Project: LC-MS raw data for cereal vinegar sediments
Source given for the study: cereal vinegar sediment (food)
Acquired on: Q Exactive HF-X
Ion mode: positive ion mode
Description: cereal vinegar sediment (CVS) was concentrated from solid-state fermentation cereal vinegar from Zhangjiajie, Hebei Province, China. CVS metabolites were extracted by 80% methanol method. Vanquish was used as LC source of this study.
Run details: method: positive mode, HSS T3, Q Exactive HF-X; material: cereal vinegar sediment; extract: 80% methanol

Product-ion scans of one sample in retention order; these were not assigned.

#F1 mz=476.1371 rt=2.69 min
Ion m/z;rel. int.
476.136;100
458.127;49
275.074;17
296.073;9
314.084;7
224.055;6
347.096;6
319.163;4
278.064;3
52.903;3
440.119;2
314.121;2
386.109;2
224.092;2

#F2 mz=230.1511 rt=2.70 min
Ion m/z;rel. int.
212.092;100
166.087;45
182.082;38
194.081;10
186.040;9
212.059;6
143.090;5
166.050;5
152.071;4
142.086;4
75.027;4
213.096;3
194.046;3
70.066;3

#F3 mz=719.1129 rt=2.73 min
Ion m/z;rel. int.
428.019;100
441.083;66
410.007;22
300.040;20
369.063;17
531.116;14
348.063;8
330.051;7
258.028;6
423.072;6
312.038;6
446.030;5
513.103;5
228.020;4

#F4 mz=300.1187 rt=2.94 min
Ion m/z;rel. int.
168.078;100
203.103;25
70.066;25
236.092;21
208.061;19
273.067;9
282.101;8
227.062;8
96.045;6
254.115;6
282.138;6
214.127;5
87.045;5
213.124;5

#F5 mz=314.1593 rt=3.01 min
Ion m/z;rel. int.
296.075;100
224.054;14
278.064;7
297.078;6
186.008;4
314.158;4
278.138;4
152.033;4
296.107;3
296.153;3
130.050;3
84.045;3
240.017;3
185.042;2

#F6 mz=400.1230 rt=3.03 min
Ion m/z;rel. int.
256.130;100
155.011;19
382.172;12
208.061;12
70.066;7
364.158;5
130.050;5
352.159;5
238.073;5
129.103;4
274.143;4
84.045;4
254.116;4
340.163;4

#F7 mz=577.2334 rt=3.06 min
Ion m/z;rel. int.
319.162;100
204.098;52
577.242;14
116.071;6
559.231;5
302.136;4
274.140;3
70.066;3
158.093;2
317.147;2
361.102;2
187.071;2
415.187;2
184.071;2

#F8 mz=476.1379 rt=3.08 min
Ion m/z;rel. int.
476.136;100
458.126;39
278.063;13
296.074;10
314.083;10
347.097;9
275.075;8
386.107;7
224.055;5
203.052;3
52.903;2
440.117;2
70.066;2
130.049;2

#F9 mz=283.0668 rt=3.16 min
Ion m/z;rel. int.
169.036;100
283.067;99
265.057;26
97.029;12
237.087;5
96.045;4
265.119;4
180.102;3
70.066;3
69.034;3
266.061;3
137.046;3
150.092;2
185.093;2

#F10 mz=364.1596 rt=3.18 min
Ion m/z;rel. int.
346.151;100
232.119;63
128.071;35
97.029;28
144.102;27
328.145;24
214.108;24
176.093;23
85.029;23
130.087;22
286.103;22
146.082;21
130.050;21
70.066;19

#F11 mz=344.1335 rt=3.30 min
Ion m/z;rel. int.
344.139;100
326.125;41
162.077;12
265.060;11
308.113;10
165.055;9
97.029;9
280.118;9
201.087;7
85.029;7
73.029;7
182.081;6
70.066;5
127.040;5

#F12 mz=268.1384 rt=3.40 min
Ion m/z;rel. int.
222.077;100
176.071;12
60.045;9
223.080;6
250.112;5
70.066;4
151.096;3
232.101;3
121.077;2
86.097;2
183.113;2
85.029;2
87.045;2
150.092;2

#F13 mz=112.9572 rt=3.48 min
Ion m/z;rel. int.
70.029;100
96.009;54
95.025;7

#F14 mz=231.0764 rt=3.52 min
Ion m/z;rel. int.
213.124;100
123.092;40
195.113;10
214.128;2
153.103;2
108.045;2
165.103;1
135.092;1
124.040;1
177.103;1
214.108;1
129.103;1

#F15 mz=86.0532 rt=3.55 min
Ion m/z;rel. int.
69.071;100
57.058;27
58.066;11
56.050;6
53.003;4
67.055;3
71.074;2
67.990;1
69.034;1

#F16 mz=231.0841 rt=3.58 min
Ion m/z;rel. int.
213.124;100
123.092;39
195.113;9
153.103;2
120.066;2
214.128;2
108.045;1
135.092;1
124.040;1
84.045;1
165.103;1
177.103;1
231.082;1

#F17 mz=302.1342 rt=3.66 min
Ion m/z;rel. int.
140.071;100
170.082;60
225.088;31
122.061;31
284.155;29
70.066;27
256.127;23
152.071;23
284.116;18
285.108;17
221.093;16
267.097;15
266.138;14
142.123;10

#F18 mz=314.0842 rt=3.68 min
Ion m/z;rel. int.
296.150;100
314.085;20
296.077;16
164.107;11
296.115;9
197.994;7
165.055;5
251.103;5
196.994;4
182.079;4
136.076;3
70.066;3
117.055;3
153.041;3

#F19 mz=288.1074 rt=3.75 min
Ion m/z;rel. int.
271.129;100
217.098;46
253.119;41
235.108;40
288.110;21
175.087;20
211.108;19
193.097;18
242.114;16
189.103;10
270.145;8
205.098;8
181.098;7
223.108;7

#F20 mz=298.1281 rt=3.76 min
Ion m/z;rel. int.
280.119;100
298.132;53
136.076;31
148.076;21
281.119;10
160.077;8
137.046;7
127.040;7
84.045;6
152.057;6
85.029;6
86.097;6
73.029;5
223.109;5

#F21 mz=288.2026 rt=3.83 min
Ion m/z;rel. int.
271.129;100
217.098;48
253.118;41
235.108;39
175.087;21
193.098;17
211.108;16
189.103;11
288.204;10
205.098;8
223.108;6
175.119;6
181.097;6
163.087;5

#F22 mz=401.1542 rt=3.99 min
Ion m/z;rel. int.
401.155;100
155.011;83
98.985;19
173.022;12
239.103;11
229.047;9
211.037;8
383.149;8
256.939;7
234.976;7
132.102;6
268.013;6
291.001;4
247.057;4

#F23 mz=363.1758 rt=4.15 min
Ion m/z;rel. int.
297.146;100
86.097;93
213.124;87
230.140;84
363.174;73
345.169;59
201.124;54
327.156;39
70.066;35
164.107;34
231.135;32
265.008;26
212.129;23
317.159;23

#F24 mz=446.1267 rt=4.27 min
Ion m/z;rel. int.
314.111;100
152.057;37
296.101;33
428.110;13
111.045;11
214.108;10
428.176;10
258.043;7
352.152;7
117.055;4
70.066;4
178.087;3
266.138;3
248.129;3

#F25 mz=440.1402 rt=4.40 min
Ion m/z;rel. int.
296.100;100
152.057;25
332.106;16
422.114;15
267.883;12
211.917;9
268.890;8
304.083;8
81.034;6
265.045;5
314.088;5
73.029;5
97.029;5
237.934;5

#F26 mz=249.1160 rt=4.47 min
Ion m/z;rel. int.
231.143;100
86.097;11
87.100;8
99.100;4
111.045;4
98.097;3
213.132;3
232.082;3
232.144;3
69.034;2
85.029;2
81.034;2
127.040;2
83.050;2

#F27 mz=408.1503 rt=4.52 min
Ion m/z;rel. int.
372.167;100
344.172;41
221.129;19
324.155;15
326.161;13
318.113;12
246.097;12
269.150;10
288.108;9
276.128;9
249.123;8
390.133;8
251.139;8
242.102;7

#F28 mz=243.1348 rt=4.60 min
Ion m/z;rel. int.
181.106;100
163.095;43
180.102;14
225.096;7
162.092;6
114.055;5
115.059;4
182.108;4
122.069;3
243.135;3
153.075;2
135.100;2
121.065;2
70.066;2

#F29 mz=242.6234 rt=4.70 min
Ion m/z;rel. int.
180.102;100
162.092;43
181.106;11
114.056;8
224.092;6
121.065;5
163.095;4
152.071;3
134.097;3
154.050;2
120.081;2
178.086;2

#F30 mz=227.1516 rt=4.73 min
Ion m/z;rel. int.
210.132;100
97.077;9
209.128;4
156.077;4
211.134;3
209.093;3
182.081;3
70.066;3
182.137;2
125.071;2
84.082;1
97.029;1
126.075;1
110.072;1

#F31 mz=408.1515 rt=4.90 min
Ion m/z;rel. int.
344.171;100
372.166;90
390.178;50
354.155;16
270.134;15
325.141;13
326.161;12
252.124;9
194.118;7
276.149;7
196.133;6
86.097;6
362.183;6
296.150;5

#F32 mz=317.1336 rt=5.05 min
Ion m/z;rel. int.
86.097;100
142.050;92
70.066;77
299.126;61
205.082;58
130.050;50
299.162;39
170.045;38
221.093;38
84.045;37
257.114;34
239.104;34
72.082;31
97.029;31

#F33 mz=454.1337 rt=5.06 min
Ion m/z;rel. int.
370.177;100
454.130;57
245.129;44
273.124;37
400.189;21
275.140;14
279.135;12
382.177;10
150.092;8
292.167;8
310.115;7
330.135;7
436.118;6
418.204;6

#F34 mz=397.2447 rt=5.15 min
Ion m/z;rel. int.
397.245;100
195.113;79
379.121;73
289.091;27
288.086;9
380.192;9
351.127;9
70.066;6
247.079;5
338.120;5
349.111;5
381.177;5
336.104;4
380.127;4

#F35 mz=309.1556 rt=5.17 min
Ion m/z;rel. int.
263.151;100
291.143;13
70.066;10
168.078;10
292.089;7
150.067;7
291.099;7
86.097;6
110.072;5
221.093;5
235.156;4
264.155;4
84.081;4
162.091;4

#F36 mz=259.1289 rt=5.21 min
Ion m/z;rel. int.
259.132;100
84.045;51
241.119;34
86.097;29
102.056;27
130.050;25
70.066;23
205.098;21
213.133;20
147.077;17
242.103;17
139.087;14
223.108;14
148.061;12

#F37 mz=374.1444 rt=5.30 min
Ion m/z;rel. int.
162.092;100
212.092;74
374.143;59
180.102;57
114.056;56
170.082;43
242.103;43
152.071;37
116.071;33
70.066;30
356.133;29
128.071;29
86.097;26
194.081;25

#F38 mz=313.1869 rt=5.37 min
Ion m/z;rel. int.
181.097;100
70.066;95
106.050;73
209.093;72
268.166;46
295.176;37
278.151;35
60.045;27
295.134;25
223.145;22
225.135;17
86.097;17
88.040;15
110.072;15

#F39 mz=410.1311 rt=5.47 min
Ion m/z;rel. int.
266.089;100
302.089;51
70.066;23
235.145;21
110.072;19
86.097;18
152.057;18
326.143;16
166.062;13
111.045;13
84.081;12
164.107;12
179.071;11
392.123;10

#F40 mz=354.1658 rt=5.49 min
Ion m/z;rel. int.
354.161;100
193.098;84
175.087;32
221.129;28
207.113;25
156.077;23
70.066;22
265.119;22
259.129;17
115.087;15
228.099;13
269.114;11
110.072;10
337.142;10

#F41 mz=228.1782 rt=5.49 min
Ion m/z;rel. int.
151.086;100
193.097;63
211.107;25
139.086;20
165.102;13
149.071;10
175.086;9
181.097;7
135.092;7
147.091;6
61.029;5
123.092;4
122.084;3
163.086;3

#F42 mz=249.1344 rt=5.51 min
Ion m/z;rel. int.
232.155;100
249.133;36
176.092;10
214.144;7
111.045;5
69.034;5
83.050;3
100.113;3
74.061;3
96.045;2
150.092;2
129.055;2
148.061;2
81.034;2

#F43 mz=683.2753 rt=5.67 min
Ion m/z;rel. int.
310.130;100
292.119;29
166.087;12
264.124;10
311.133;7
178.087;6
70.066;4
282.135;4
328.139;4
293.122;3
120.081;3
97.029;3
85.029;2
110.072;2

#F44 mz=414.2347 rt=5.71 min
Ion m/z;rel. int.
396.225;100
414.239;71
173.093;61
70.066;48
211.145;36
174.096;27
396.167;19
378.158;17
110.072;17
178.087;17
288.124;16
205.082;14
111.045;13
210.096;13

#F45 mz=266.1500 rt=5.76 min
Ion m/z;rel. int.
266.148;100
99.081;81
112.076;59
126.055;59
86.061;46
141.091;44
195.089;43
163.076;38
206.118;29
98.061;17
87.045;17
147.081;14
137.060;9
220.146;8

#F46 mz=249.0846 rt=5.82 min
Ion m/z;rel. int.
72.082;100
249.087;45
150.059;23
203.119;11
183.114;11
188.108;10
232.156;7
55.055;5
232.098;3
133.032;3
231.115;3
104.054;3
205.096;2
155.119;2

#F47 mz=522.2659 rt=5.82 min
Ion m/z;rel. int.
396.131;100
263.176;40
378.120;31
291.172;18
311.198;15
293.187;13
438.226;12
216.124;10
70.066;8
230.140;7
185.166;7
360.107;7
86.097;7
275.176;7

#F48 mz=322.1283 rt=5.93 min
Ion m/z;rel. int.
322.133;100
168.066;45
178.087;11
86.097;7
70.066;6
304.121;5
121.065;5
81.034;4
276.137;4
194.081;4
153.055;3
304.160;3
137.060;3
234.114;3

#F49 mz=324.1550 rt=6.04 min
Ion m/z;rel. int.
96.045;100
116.071;35
70.066;35
181.098;34
102.056;23
84.045;22
216.066;16
140.035;15
130.050;14
209.093;14
148.061;13
83.050;13
174.092;12
126.055;10

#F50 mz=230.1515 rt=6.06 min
Ion m/z;rel. int.
70.066;100
71.069;51
135.028;11
184.153;4
86.097;1
141.055;1

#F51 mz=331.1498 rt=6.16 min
Ion m/z;rel. int.
86.097;100
331.154;89
116.071;76
199.108;63
187.108;57
97.029;34
117.075;33
70.066;31
188.148;31
169.098;25
218.122;24
187.144;23
87.101;21
253.119;21

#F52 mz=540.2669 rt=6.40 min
Ion m/z;rel. int.
414.236;100
211.145;34
204.099;13
70.066;10
397.210;9
86.097;4
110.072;4
72.082;3
394.210;3
183.149;3
116.071;3
396.227;2
412.219;2
322.189;2

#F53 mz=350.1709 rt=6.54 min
Ion m/z;rel. int.
136.076;100
350.170;65
194.082;50
182.082;50
165.055;40
70.066;25
149.060;24
305.114;24
156.077;18
116.071;16
169.061;15
239.103;14
202.087;14
110.072;14

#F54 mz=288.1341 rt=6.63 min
Ion m/z;rel. int.
270.124;100
185.071;91
86.097;37
81.034;28
228.114;21
144.102;20
72.082;19
129.103;17
70.066;17
175.019;13
84.081;12
175.108;10
145.106;10
193.029;10

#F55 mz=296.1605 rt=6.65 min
Ion m/z;rel. int.
296.158;100
185.129;100
278.151;66
250.108;21
152.057;20
70.066;17
110.072;16
86.097;13
96.045;13
84.045;12
175.123;11
209.093;11
166.062;9
195.114;9

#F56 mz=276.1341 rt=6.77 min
Ion m/z;rel. int.
147.092;100
276.133;68
149.108;43
111.045;17
142.050;10
135.092;7
114.055;6
232.145;6
70.066;5
258.114;4
148.096;3
83.050;3
84.045;3
208.097;2

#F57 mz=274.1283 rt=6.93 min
Ion m/z;rel. int.
214.108;100
165.055;100
70.066;47
196.097;43
148.052;40
232.119;39
130.087;38
88.076;32
256.093;29
100.076;20
81.034;19
124.076;19
238.109;17
178.087;16

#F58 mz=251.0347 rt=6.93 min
Ion m/z;rel. int.
188.045;100
233.046;25
233.093;24
209.093;10
234.114;9
233.130;5
215.083;5
205.050;4
120.081;4
206.119;4
138.056;4
70.066;4
189.049;4
210.114;3

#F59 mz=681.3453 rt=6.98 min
Ion m/z;rel. int.
245.114;100
70.066;30
227.103;23
211.145;15
183.150;13
199.108;9
471.210;6
213.124;5
86.097;4
148.061;4
110.072;3
356.146;3
437.240;2
340.188;2

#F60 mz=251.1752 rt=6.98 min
Ion m/z;rel. int.
233.045;100
251.176;78
188.045;12
205.050;7
234.049;7
233.129;5
193.086;5
209.093;3
233.090;3
95.050;3
206.120;2
70.066;2
81.034;2
121.029;2

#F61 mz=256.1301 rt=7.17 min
Ion m/z;rel. int.
178.106;100
238.127;82
196.117;73
177.103;23
195.113;16
136.096;15
214.127;14
150.111;9
135.092;9
160.096;8
214.088;4
166.106;4
148.096;4
149.108;4

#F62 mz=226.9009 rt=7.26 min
Ion m/z;rel. int.
209.071;100
112.040;3
86.097;1

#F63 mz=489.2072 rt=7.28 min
Ion m/z;rel. int.
245.113;100
70.066;62
217.134;30
225.124;6
392.183;4
73.029;3
165.103;3
120.081;3
148.061;2
97.029;2
86.097;2
115.039;2
244.130;2
147.092;2

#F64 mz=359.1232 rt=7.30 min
Ion m/z;rel. int.
359.121;100
70.066;24
88.040;20
86.097;20
96.045;17
72.082;14
105.070;13
182.082;10
134.045;9
131.050;8
103.055;8
222.077;7
132.030;6
217.134;6

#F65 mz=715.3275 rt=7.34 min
Ion m/z;rel. int.
245.112;100
70.066;42
227.103;27
217.134;23
199.108;11
471.214;7
244.130;6
374.170;5
226.119;4
148.061;4
355.161;4
86.097;3
356.148;3
209.094;3

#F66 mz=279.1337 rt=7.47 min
Ion m/z;rel. int.
279.137;100
70.066;72
116.071;46
136.076;43
147.044;39
261.126;26
154.087;24
233.094;17
86.097;16
125.024;11
231.045;10
84.045;10
234.127;10
149.040;8

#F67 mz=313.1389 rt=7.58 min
Ion m/z;rel. int.
267.135;100
168.066;67
138.092;45
239.140;34
151.039;30
86.097;28
285.146;27
70.066;20
72.082;16
193.098;16
283.131;16
295.131;13
295.169;11
151.087;11

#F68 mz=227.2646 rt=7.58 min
Ion m/z;rel. int.
199.087;100
209.071;81
181.076;20
200.090;8
210.075;6
182.081;1

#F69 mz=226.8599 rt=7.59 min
Ion m/z;rel. int.
199.087;100
209.071;83
181.076;22

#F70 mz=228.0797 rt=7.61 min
Ion m/z;rel. int.
200.090;100
210.075;83
182.080;18
199.087;10
57.020;3
181.076;2
50.022;1

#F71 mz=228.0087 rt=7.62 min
Ion m/z;rel. int.
200.090;100
210.075;81
182.080;19
199.087;10
57.020;3
181.076;2
50.022;1

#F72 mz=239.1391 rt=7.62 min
Ion m/z;rel. int.
239.142;100
126.055;69
114.092;25
195.113;20
110.061;18
199.087;14
221.044;14
222.105;13
89.060;13
86.097;13
221.131;12
194.118;11
161.060;10
69.071;10

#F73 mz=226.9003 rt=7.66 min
Ion m/z;rel. int.
199.087;100
209.071;84
181.076;21
166.106;2

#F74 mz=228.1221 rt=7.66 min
Ion m/z;rel. int.
200.090;100
210.075;77
182.080;17
199.087;11
210.113;4
211.077;3
57.020;3
201.094;3
181.077;2
50.022;1

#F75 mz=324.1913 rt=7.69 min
Ion m/z;rel. int.
86.097;100
225.124;92
72.082;85
70.066;43
161.108;36
197.128;22
211.070;21
150.091;20
307.140;19
278.156;17
183.113;16
306.180;16
116.071;15
179.118;15

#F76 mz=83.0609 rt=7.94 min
Ion m/z;rel. int.
83.061;100
55.055;74
56.050;52

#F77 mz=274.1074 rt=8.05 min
Ion m/z;rel. int.
274.107;100
131.050;45
126.055;44
81.034;34
82.038;15
256.096;14
103.055;13
107.050;12
149.060;11
70.066;8
228.101;5
186.055;5
244.118;4
193.093;4

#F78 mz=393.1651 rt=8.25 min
Ion m/z;rel. int.
178.087;100
393.162;77
86.097;47
70.066;43
181.050;19
120.081;19
347.104;16
72.082;15
375.153;12
81.034;11
116.071;10
195.113;9
84.045;9
357.102;8

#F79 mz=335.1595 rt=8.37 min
Ion m/z;rel. int.
335.158;100
178.087;77
70.066;41
86.097;24
313.107;24
147.092;22
116.071;15
289.155;15
271.116;13
142.087;13
289.122;12
120.081;11
276.137;11
81.034;10

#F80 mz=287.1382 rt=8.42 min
Ion m/z;rel. int.
214.123;100
287.138;51
269.130;24
241.134;14
269.093;10
246.134;10
86.097;9
70.066;9
174.070;8
200.108;8
227.120;7
241.097;7
199.123;7
245.127;7

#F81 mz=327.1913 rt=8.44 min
Ion m/z;rel. int.
177.055;100
86.097;80
152.107;74
299.119;57
252.160;53
317.130;43
224.129;42
177.103;38
168.066;36
70.066;35
281.187;33
281.150;33
195.113;28
120.081;28

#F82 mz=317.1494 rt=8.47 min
Ion m/z;rel. int.
144.102;100
158.118;95
130.087;80
194.118;57
86.097;52
96.045;50
70.066;38
191.070;38
271.202;37
138.055;28
299.118;26
84.082;21
132.102;20
221.166;17

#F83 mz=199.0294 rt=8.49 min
Ion m/z;rel. int.
86.097;100
158.003;44
106.993;35
125.003;23
176.014;8
181.098;7
153.102;4
72.082;4
151.087;4
163.088;3
154.087;3
69.071;3
139.087;2
125.071;2

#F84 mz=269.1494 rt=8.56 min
Ion m/z;rel. int.
167.082;100
195.150;74
269.153;68
223.145;46
139.087;42
152.107;41
86.097;38
70.066;29
144.102;26
156.066;21
251.141;12
128.071;10
97.066;9
223.091;9

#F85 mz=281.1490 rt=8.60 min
Ion m/z;rel. int.
281.153;100
263.140;34
195.113;26
177.103;21
182.080;18
221.129;15
235.145;13
189.035;12
168.066;10
191.119;9
72.082;8
175.124;6
245.129;6
86.097;6

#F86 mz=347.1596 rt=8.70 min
Ion m/z;rel. int.
347.159;100
301.156;83
329.152;34
86.097;22
305.151;20
259.145;19
70.066;18
202.087;17
311.137;16
252.160;15
188.093;14
72.081;13
269.129;11
148.040;11

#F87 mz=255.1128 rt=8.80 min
Ion m/z;rel. int.
255.112;100
177.103;62
227.119;59
195.113;42
237.124;41
227.070;16
114.092;14
72.082;11
135.092;10
237.101;10
213.124;9
86.097;8
165.103;8
149.108;8

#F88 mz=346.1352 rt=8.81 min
Ion m/z;rel. int.
323.119;100
305.108;22
346.131;12
215.119;6
324.123;6
287.099;6
318.062;4
86.097;3
301.087;2
328.118;2
72.082;2
286.111;1
306.112;1
70.066;1

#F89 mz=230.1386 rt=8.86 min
Ion m/z;rel. int.
99.045;100
230.141;57
86.097;52
132.103;22
212.108;19
182.082;16
70.066;10
136.076;9
184.134;8
170.053;8
72.082;8
212.129;7
71.050;6
202.087;4

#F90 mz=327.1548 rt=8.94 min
Ion m/z;rel. int.
86.097;100
182.082;89
152.107;89
267.066;89
168.066;88
283.131;74
70.066;74
168.102;59
116.071;51
281.154;49
210.113;47
177.103;46
195.114;45
210.068;41

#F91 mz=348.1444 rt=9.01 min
Ion m/z;rel. int.
330.135;100
348.149;75
81.034;44
144.102;30
178.087;28
86.097;27
280.118;26
302.104;23
70.066;22
132.102;22
252.120;21
72.081;19
186.092;19
330.097;17
